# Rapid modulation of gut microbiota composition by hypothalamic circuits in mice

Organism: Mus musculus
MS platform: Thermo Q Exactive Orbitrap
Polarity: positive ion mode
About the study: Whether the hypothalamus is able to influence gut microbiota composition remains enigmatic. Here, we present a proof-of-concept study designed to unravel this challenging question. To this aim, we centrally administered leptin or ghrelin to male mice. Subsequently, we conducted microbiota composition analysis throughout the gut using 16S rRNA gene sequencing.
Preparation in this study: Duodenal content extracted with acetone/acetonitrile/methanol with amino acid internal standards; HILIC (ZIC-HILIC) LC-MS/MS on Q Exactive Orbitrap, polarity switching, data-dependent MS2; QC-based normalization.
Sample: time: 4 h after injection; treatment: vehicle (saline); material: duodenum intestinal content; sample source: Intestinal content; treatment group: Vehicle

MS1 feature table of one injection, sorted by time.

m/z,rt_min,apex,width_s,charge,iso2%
114.034,15.51,2.7e5,29,-,-
146.605,15.51,2.6e5,13,-,-
120.102,15.51,2.5e5,13,-,-
160.133,15.51,2.4e5,13,-,-
147.044,15.51,2.1e5,13,-,-
152.022,15.51,2.1e5,19,-,-
81.988,15.51,1.9e5,19,-,-
83.041,15.51,1.8e5,13,-,-
533.325,15.51,1.4e5,16,-,-
323.182,15.51,1.4e5,13,-,-
275.175,15.51,1.4e5,13,-,-
159.113,15.51,1.1e5,19,-,-
90.977,15.51,1.1e5,51,-,-
282.179,15.51,9.5e4,13,-,-
167.118,15.51,7.3e4,38,-,-
300.201,15.51,6.1e4,144,-,-
181.108,15.51,5.7e4,19,-,-
312.166,15.51,5.3e4,42,-,-
406.294,15.51,4.7e4,29,-,-
158.912,15.51,4.6e4,42,-,-
158.092,15.51,3.5e4,38,-,-
80.948,15.56,5.1e4,32,-,-
141.113,15.61,7.0e5,19,-,-
190.097,15.61,6.7e5,19,1,-
333.192,15.61,1.6e5,13,-,-
510.267,15.61,5.2e4,19,-,-
86.024,15.61,4.7e4,147,-,-
426.321,15.61,3.5e4,35,-,-
442.277,15.67,1.6e5,16,-,-
127.033,15.67,1.1e5,211,-,-
723.856,15.67,8.7e4,16,2,-
110.060,15.67,7.9e4,48,-,-
134.106,15.67,5.7e4,54,-,-
375.205,15.67,5.3e4,38,-,-
87.044,15.67,5.1e4,19,-,-
458.271,15.67,5.0e4,29,-,-
123.941,15.67,4.7e4,54,-,-
158.964,15.67,4.2e4,32,-,-
179.118,15.67,3.7e4,42,-,-
383.203,15.72,2.2e5,19,-,-
192.062,15.72,1.1e5,67,-,-
148.993,15.72,9.0e4,45,-,-
531.314,15.72,8.4e4,16,-,-
444.281,15.72,6.7e4,29,-,-
110.008,15.72,3.5e4,22,-,-
376.296,15.77,3.0e5,346,-,-
374.239,15.77,3.0e5,19,-,-
584.340,15.77,2.4e5,16,-,-
381.213,15.77,1.4e5,13,-,-
114.056,15.77,1.3e5,48,-,-
653.350,15.77,1.2e5,16,-,-
324.228,15.77,1.0e5,16,-,-
142.061,15.77,9.0e4,141,-,-
440.225,15.77,9.0e4,16,-,-
258.181,15.77,7.0e4,13,-,-
515.319,15.77,6.4e4,29,-,-
181.072,15.77,5.3e4,54,-,-
94.045,15.77,5.0e4,32,-,-
199.108,15.77,4.3e4,48,-,-
459.292,15.77,4.2e4,26,-,-
152.059,15.77,4.0e4,29,-,-
213.123,15.77,3.9e4,22,-,-
170.092,15.83,8.6e5,13,-,-
151.035,15.83,8.5e5,48,1,14
114.072,15.83,3.0e5,22,-,-
345.224,15.83,3.0e5,16,-,-
165.051,15.83,2.5e5,42,-,-
107.967,15.83,2.0e5,48,-,-
783.436,15.83,1.7e5,13,-,-
83.080,15.83,1.5e5,35,-,-
464.253,15.83,1.1e5,13,-,-
400.295,15.83,1.1e5,128,-,-
264.144,15.83,7.9e4,13,-,-
445.276,15.83,7.0e4,22,-,-
199.975,15.83,6.0e4,48,-,-
166.081,15.83,5.8e4,74,-,-
81.048,15.83,5.4e4,57,-,-
103.955,15.83,3.4e4,35,-,-
114.062,15.88,6.6e5,67,-,-
79.029,15.88,5.5e5,83,-,-
347.229,15.88,5.1e5,13,1,-
388.255,15.88,4.8e5,16,-,-
67.042,15.88,3.8e5,16,-,-
342.177,15.88,2.6e5,16,-,-
414.271,15.88,2.4e5,16,-,-
492.242,15.88,1.0e5,22,2,-
371.240,15.88,7.6e4,22,-,-
209.946,15.88,5.9e4,70,-,-
137.051,15.88,5.2e4,35,-,-
154.097,15.88,4.0e4,26,-,-
123.040,15.88,3.8e4,29,-,-
271.152,15.93,1.3e6,13,2,-
541.298,15.93,5.8e5,13,1,-
418.266,15.93,5.7e5,13,1,-
114.034,15.93,2.3e5,13,-,-
546.325,15.93,1.9e5,13,-,-
349.190,15.93,1.3e5,13,-,-
435.235,15.93,1.2e5,16,-,-
377.196,15.93,8.1e4,13,-,-
192.075,15.93,6.7e4,16,-,-
